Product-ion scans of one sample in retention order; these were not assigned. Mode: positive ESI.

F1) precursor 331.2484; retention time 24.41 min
dominant, over 70%: 277.2098	98.9858
major, 30 to 70%: 313.0399	295.2345	295.2246	295.0123	195.0415	147.1146	143.8575	95.0881	81.0707
minor, 10 to 30%: 193.1136	179.1494	167.0554	162.9072	113.0956	93.0723	80.9744	79.0575	67.0528
trace, up to 10%: 313.0486	313.0312

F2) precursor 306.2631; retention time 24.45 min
dominant, over 70%: 73.0667
major, 30 to 70%: 55.0574
minor, 10 to 30%: 204.8868	172.8554	171.1364	145.1236	144.9819	110.9841	98.9745	57.0727
trace, up to 10%: 200.8811	176.9690	176.0624	156.8911	139.8869	130.8949	110.9740	84.9640	84.9587	72.9370	56.9671	55.9373

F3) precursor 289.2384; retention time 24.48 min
dominant, over 70%: 201.8875
major, 30 to 70%: 127.8843	84.9599
minor, 10 to 30%: 247.8915	219.8973	206.8807	174.9621	172.9240	160.9918	157.0550	144.8912	128.8900	127.8951	73.0679	71.9525	56.9670	55.0562
trace, up to 10%: 202.0167	148.1067	110.9776	90.9795	73.0637

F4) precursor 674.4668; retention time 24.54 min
dominant, over 70%: 157.1247
major, 30 to 70%: 443.2926
minor, 10 to 30%: 157.1124	133.0836	117.0941	57.0364

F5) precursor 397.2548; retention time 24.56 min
dominant, over 70%: 397.2507
minor, 10 to 30%: 337.2405
trace, up to 10%: 266.1725

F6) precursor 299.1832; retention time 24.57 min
dominant, over 70%: 283.0460
major, 30 to 70%: 267.0119	250.9875	209.0233
minor, 10 to 30%: 265.0095	250.9695	193.0018	73.0508
trace, up to 10%: 281.0373	249.0004	207.0299	95.0880	57.0734

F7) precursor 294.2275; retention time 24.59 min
dominant, over 70%: 171.1369
minor, 10 to 30%: 180.1151	172.8627	91.0542
trace, up to 10%: 92.0587	84.9629	72.9380	57.0728

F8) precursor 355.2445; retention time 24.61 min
dominant, over 70%: 355.2404
major, 30 to 70%: 267.0010	165.0689
minor, 10 to 30%: 254.8632	250.9704	243.0537	192.9441	73.0479
trace, up to 10%: 309.1882	295.8374	272.8737	250.9612	229.0431	217.0546	196.0983	181.0652	178.9673	168.8662	152.0625	91.0567	65.0408	57.0736

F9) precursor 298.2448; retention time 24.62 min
dominant, over 70%: 282.0468	266.0168	249.9879
major, 30 to 70%: 282.0609	208.0328
minor, 10 to 30%: 207.0350	206.0139	193.9782	191.9956	134.0124	73.0461	55.9431
trace, up to 10%: 207.0229	179.9949	177.9710	156.8910	133.0120	118.9961	84.9599	72.9370

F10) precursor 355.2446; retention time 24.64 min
dominant, over 70%: 267.0006	250.9706
minor, 10 to 30%: 355.2468	254.8705	222.9277	200.8598	168.8673	166.0811	165.0667	152.0633	91.0566	73.0445
trace, up to 10%: 243.0495	241.1074	229.0390	167.0867	84.9637	73.0521

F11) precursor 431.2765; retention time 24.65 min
dominant, over 70%: 395.2508
major, 30 to 70%: 413.0858	353.2122
minor, 10 to 30%: 293.1833	281.1624	267.1266	238.1364	221.1019	197.0938	195.1210	181.0987	170.1065	151.0801
trace, up to 10%: 377.2518	333.2199	109.0304	91.0542

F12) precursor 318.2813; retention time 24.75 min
dominant, over 70%: 318.2784
major, 30 to 70%: 282.2579
minor, 10 to 30%: 274.2710	114.0722
trace, up to 10%: 300.2751	256.2753	256.2654	148.9718	146.0989	129.0470	113.0604	102.0911	84.9604	57.0711

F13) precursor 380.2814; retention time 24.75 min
dominant, over 70%: 306.1644	205.9582	106.0726	84.9624
major, 30 to 70%: 102.1282
minor, 10 to 30%: 69.0749	68.9963

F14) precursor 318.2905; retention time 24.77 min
dominant, over 70%: 282.2604
major, 30 to 70%: 274.2734	256.2603
minor, 10 to 30%: 300.2758	114.0711	88.0784
trace, up to 10%: 300.2607	262.1367	230.8740	172.8625	146.0937	143.8552	113.0687	110.9776	106.0865	102.0915	71.0863	70.0691	57.0715

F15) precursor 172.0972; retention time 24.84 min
dominant, over 70%: 72.9396
major, 30 to 70%: 89.9393	84.9636	71.9321
minor, 10 to 30%: 112.9535	98.9615	55.9377
trace, up to 10%: 142.0667	113.9665	72.0827	70.0666	57.9359	57.0719

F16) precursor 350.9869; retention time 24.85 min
dominant, over 70%: 350.9907	232.8277
major, 30 to 70%: 170.9323	158.9209
minor, 10 to 30%: 274.9857	171.1184

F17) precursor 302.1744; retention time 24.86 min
dominant, over 70%: 256.1708
major, 30 to 70%: 200.1051	188.1082
minor, 10 to 30%: 172.1102	171.0864	143.0839	128.0612	91.0556
trace, up to 10%: 228.1910	228.1728	186.1290	172.0772	157.0805	145.1008	130.0833	117.0687	110.0664	110.0614	69.0720

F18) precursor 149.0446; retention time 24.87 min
dominant, over 70%: 93.0348	65.0408
major, 30 to 70%: 121.0284	72.9388	71.9318
minor, 10 to 30%: 107.9069	89.9440	77.0423	72.0431	51.0272
trace, up to 10%: 112.9518	98.9874	57.9403

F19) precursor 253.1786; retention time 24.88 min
dominant, over 70%: 98.9840
minor, 10 to 30%: 179.1093	80.9708
trace, up to 10%: 166.9227	148.9135	134.8905	84.9566

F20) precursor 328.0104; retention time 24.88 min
dominant, over 70%: 98.9849
minor, 10 to 30%: 251.9927	216.0312	99.9904	80.9749
trace, up to 10%: 175.9952	174.9941

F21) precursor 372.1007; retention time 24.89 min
dominant, over 70%: 267.9975
major, 30 to 70%: 356.0693	251.9673
minor, 10 to 30%: 282.0498	267.0075	266.9945	250.9724	249.9913	174.9906	98.9828	73.0483
trace, up to 10%: 356.0894	281.0550	266.0256	266.0078	250.9911	248.9838	223.9324	223.9227	207.0250	101.0575	74.0491

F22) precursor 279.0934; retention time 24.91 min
dominant, over 70%: 149.0227
minor, 10 to 30%: 201.0450	121.0288
trace, up to 10%: 279.0940	173.0531	93.0320	65.0400

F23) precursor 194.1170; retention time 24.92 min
dominant, over 70%: 135.0436	107.0495
major, 30 to 70%: 194.1145	77.0402
minor, 10 to 30%: 79.0571	58.0679
trace, up to 10%: 175.9277	152.8998	150.0470	134.8924	121.0579	89.0421	80.0491	50.0214

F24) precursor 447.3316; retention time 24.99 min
dominant, over 70%: 447.3291	376.2603
major, 30 to 70%: 72.0822
trace, up to 10%: 341.0168	174.8598	149.0178

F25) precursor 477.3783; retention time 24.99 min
dominant, over 70%: 376.2489	102.1294
minor, 10 to 30%: 431.1693	414.2256
trace, up to 10%: 302.1863	74.1042

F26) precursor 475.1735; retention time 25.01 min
dominant, over 70%: 429.1626
major, 30 to 70%: 429.1918	376.2610	346.1069
minor, 10 to 30%: 413.1560	393.0949	345.1375	344.1105	292.2006
trace, up to 10%: 376.2733	376.2404	345.1074	331.1237

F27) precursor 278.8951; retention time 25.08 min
dominant, over 70%: 149.0238
minor, 10 to 30%: 201.0479
trace, up to 10%: 171.0405	121.0299	93.0342	65.0417

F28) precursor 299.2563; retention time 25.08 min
dominant, over 70%: 283.0407
major, 30 to 70%: 267.0100
minor, 10 to 30%: 283.0576	250.9934	250.9775	193.0042
trace, up to 10%: 190.9969	179.9942	81.0737

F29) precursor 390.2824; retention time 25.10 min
dominant, over 70%: 357.0782	269.0021	267.0054	155.1059
major, 30 to 70%: 373.1035	357.0574	283.0555	73.0468
minor, 10 to 30%: 109.0990	75.0456
trace, up to 10%: 268.9807	109.1064

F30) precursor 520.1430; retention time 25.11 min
dominant, over 70%: 282.0469
major, 30 to 70%: 416.0457	281.0534
minor, 10 to 30%: 281.0429	207.0291
trace, up to 10%: 249.9903	73.0528

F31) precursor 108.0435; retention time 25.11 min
dominant, over 70%: 93.0558	92.0474
major, 30 to 70%: 65.0397
minor, 10 to 30%: 91.0565	79.0520	67.0412	66.0480	51.0260
trace, up to 10%: 78.0305	77.0354	63.0201

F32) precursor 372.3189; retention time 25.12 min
dominant, over 70%: 356.0764	267.9998	251.9617
major, 30 to 70%: 267.0099	250.9681	249.9873	73.0463
minor, 10 to 30%: 282.0526	266.9947	248.9891	192.0075	191.0056	98.9829	74.0471
trace, up to 10%: 266.0183	251.9818	208.0376	179.9667	174.9875	133.0154	74.0547	71.0868

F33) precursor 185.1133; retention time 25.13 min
dominant, over 70%: 98.9622
major, 30 to 70%: 167.0767	144.0814	57.9357
minor, 10 to 30%: 170.0863	126.9730	114.9569	84.9598	71.9544	58.9431
trace, up to 10%: 84.9442	70.9435

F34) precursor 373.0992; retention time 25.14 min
dominant, over 70%: 357.0611	268.9988
major, 30 to 70%: 267.9950	252.9651
minor, 10 to 30%: 283.0533	266.9940	250.9740	75.0465	73.0480
trace, up to 10%: 286.9988	282.0474	267.0240	250.9910	224.9218	214.9155	207.0190	207.0027	190.9998	151.0392

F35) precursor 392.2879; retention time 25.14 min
dominant, over 70%: 149.0235
minor, 10 to 30%: 168.0385	150.0271
trace, up to 10%: 57.0716

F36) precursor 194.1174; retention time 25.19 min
dominant, over 70%: 135.0424	107.0491
major, 30 to 70%: 194.1160	77.0392
minor, 10 to 30%: 134.8964
trace, up to 10%: 79.0541	58.0752	58.0674	51.0246

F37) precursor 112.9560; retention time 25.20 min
dominant, over 70%: 71.9310
minor, 10 to 30%: 59.9301	55.9389
trace, up to 10%: 72.0029	55.0578

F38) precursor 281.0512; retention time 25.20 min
dominant, over 70%: 149.0226
major, 30 to 70%: 221.8882	205.0141	150.0347
minor, 10 to 30%: 179.0070	172.8674	151.0260

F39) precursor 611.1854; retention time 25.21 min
dominant, over 70%: 356.0695	268.0030
major, 30 to 70%: 401.9803	355.0775	355.0606	266.9981
minor, 10 to 30%: 611.1884	282.0779	282.0494	222.0770	221.0862	221.0696	73.0516
trace, up to 10%: 401.9987	281.0509	248.9881

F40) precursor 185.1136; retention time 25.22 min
dominant, over 70%: 98.9608
major, 30 to 70%: 168.0760	99.9675	84.9604	84.9463	58.9436	57.9379
minor, 10 to 30%: 169.0737	157.0936	144.0851	126.9698	115.9569	115.0567	102.9313	98.0593	97.9950
trace, up to 10%: 77.0378	56.9638

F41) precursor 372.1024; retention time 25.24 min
dominant, over 70%: 267.9988
major, 30 to 70%: 356.0701
minor, 10 to 30%: 282.0490	266.9928	266.0223	251.9709	250.9698	248.9831	174.9964	74.0498	73.0495
trace, up to 10%: 286.0156	281.0489	251.9574	251.0004	249.9933	192.0027	179.9608	149.0443	129.0555	98.9900	98.9828

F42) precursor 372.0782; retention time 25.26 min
dominant, over 70%: 267.9956
major, 30 to 70%: 356.0717	266.9997	251.9656	250.9670
minor, 10 to 30%: 282.0526	266.0178	249.9860	223.9376	73.0491
trace, up to 10%: 356.0443	355.1122	282.0390	229.0420	207.9926	207.0342	165.0702	133.0108	130.0561	98.9844	74.0467	55.0599

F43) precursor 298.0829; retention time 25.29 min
dominant, over 70%: 282.0583	249.9849
major, 30 to 70%: 266.0212
minor, 10 to 30%: 267.9980	208.0323	203.8442	191.9962	191.0094	171.8559	163.9682	73.0496
trace, up to 10%: 193.9885

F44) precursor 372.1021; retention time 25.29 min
dominant, over 70%: 267.9958	266.9995	250.9675
major, 30 to 70%: 356.0756	281.0485	251.9700	73.0496
minor, 10 to 30%: 356.0518	268.0122	266.0136	251.9503	249.9959	249.9847	248.9850	223.9382	215.0158	207.9937	133.0063	98.9833	74.0483
trace, up to 10%: 179.9524	102.0640

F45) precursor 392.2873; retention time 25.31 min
dominant, over 70%: 149.0230
major, 30 to 70%: 150.0284
minor, 10 to 30%: 71.0868
trace, up to 10%: 167.0401	93.0330	72.0928

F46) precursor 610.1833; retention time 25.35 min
dominant, over 70%: 355.0685
major, 30 to 70%: 281.0537
minor, 10 to 30%: 610.1906	400.9801	326.9658	267.0084	266.9946	221.0836
trace, up to 10%: 415.0274	400.9930	384.9434	326.9431	266.9757	265.0244	265.0109	250.9660	248.9860	207.0351	147.0669	73.0485

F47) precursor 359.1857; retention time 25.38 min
dominant, over 70%: 359.1833
major, 30 to 70%: 313.1787	259.0930
minor, 10 to 30%: 229.0842	214.0967	213.0900	185.0961	172.0858	171.0815
trace, up to 10%: 331.2012	241.0882	231.1001	199.0726	197.0988	187.1020	173.0985	170.0707	167.0820	142.0771	141.0696	129.0693	128.0612

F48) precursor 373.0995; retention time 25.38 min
dominant, over 70%: 357.0677	268.9937
major, 30 to 70%: 283.0486	281.0550	267.0198	252.9628	73.0482
minor, 10 to 30%: 357.0816	267.9972	267.0038	266.9954	250.9723	224.9396
trace, up to 10%: 248.9871	214.9210	75.0482	74.0542

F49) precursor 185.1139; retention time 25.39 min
dominant, over 70%: 168.0850	143.0724	98.9573	84.9630	58.9443	57.9369
major, 30 to 70%: 169.0662	144.0759	98.9669	85.9375	54.9521	53.9397
minor, 10 to 30%: 170.0926	144.0871	115.9690	77.0366
trace, up to 10%: 99.9697	71.9544

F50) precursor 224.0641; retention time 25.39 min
dominant, over 70%: 208.0309	192.0001
minor, 10 to 30%: 207.0299	163.9669
trace, up to 10%: 191.0035	190.0383	182.9187	175.9799	165.9877	137.9669	134.0164	133.0160	119.9954	118.9938	115.9996	96.9347	84.9628	75.0271	74.0566	73.0448	56.9663

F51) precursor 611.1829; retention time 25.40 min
dominant, over 70%: 356.0739
major, 30 to 70%: 611.1837	355.0692
minor, 10 to 30%: 416.0464	401.9775	282.0536	281.0483	267.9984	221.0829	73.0495
trace, up to 10%: 400.9859	372.1062	282.0720	268.9886	268.0197	267.0121	266.9966	266.9888	149.0476	148.0680	147.0668

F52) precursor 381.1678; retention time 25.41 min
dominant, over 70%: 281.0768
major, 30 to 70%: 281.0925	226.0455

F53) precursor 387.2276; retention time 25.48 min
dominant, over 70%: 242.1543
minor, 10 to 30%: 387.2270	327.0631	172.0862
trace, up to 10%: 342.1002	267.1645	232.0721

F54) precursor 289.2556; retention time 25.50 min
dominant, over 70%: 289.2513	84.9607
major, 30 to 70%: 201.8898	127.8858
minor, 10 to 30%: 248.8526	247.9663	247.8874	201.8790	201.0913	172.8652	171.1362	160.9926	156.8885	144.8905	141.9825	140.9771	132.8889	128.8929	117.0755	98.9743	57.0699	56.9660

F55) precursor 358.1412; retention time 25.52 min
dominant, over 70%: 358.1378	341.0956
minor, 10 to 30%: 215.0291	165.0706	152.0609
trace, up to 10%: 341.0634	340.0137	317.1147	271.1002	250.9979	229.0475	228.0894	199.0351	188.8651	174.9901	167.0839	115.0343	98.9884	98.9810	97.0390	91.0535	87.0429

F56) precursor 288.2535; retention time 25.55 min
dominant, over 70%: 288.2499
major, 30 to 70%: 116.0688
minor, 10 to 30%: 210.2215	98.0947	86.0586
trace, up to 10%: 73.0280	58.0693	57.0740

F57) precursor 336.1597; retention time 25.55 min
dominant, over 70%: 290.1562
minor, 10 to 30%: 262.1540	171.1074	171.0977	170.0929	128.0616
trace, up to 10%: 212.1037	206.0996	186.0893	172.0844	171.0837	143.0877	129.0686	91.0567

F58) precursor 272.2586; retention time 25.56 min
dominant, over 70%: 254.2453
minor, 10 to 30%: 272.2569	86.0602
trace, up to 10%: 224.2352	171.8567	156.8896	112.9028	100.0789	58.0707	57.0766

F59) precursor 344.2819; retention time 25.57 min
dominant, over 70%: 327.0788
major, 30 to 70%: 152.0643	98.9826
minor, 10 to 30%: 327.0171	241.2387	127.0588	72.0817
trace, up to 10%: 233.0329	215.0260

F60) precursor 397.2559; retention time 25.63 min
dominant, over 70%: 337.2385
trace, up to 10%: 337.2143

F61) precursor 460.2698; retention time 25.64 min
dominant, over 70%: 119.0857
major, 30 to 70%: 415.2205	415.1834	135.0791
minor, 10 to 30%: 302.8240	281.1455
trace, up to 10%: 354.2032	107.0826

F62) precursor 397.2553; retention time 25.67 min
dominant, over 70%: 337.2284
minor, 10 to 30%: 139.8833

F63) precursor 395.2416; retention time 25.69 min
dominant, over 70%: 395.2373
trace, up to 10%: 188.9183	165.0188

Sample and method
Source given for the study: vinegar
Instrument: Agilent 5977B,  TripleTOF5600
Material: commercial vinegar
Project: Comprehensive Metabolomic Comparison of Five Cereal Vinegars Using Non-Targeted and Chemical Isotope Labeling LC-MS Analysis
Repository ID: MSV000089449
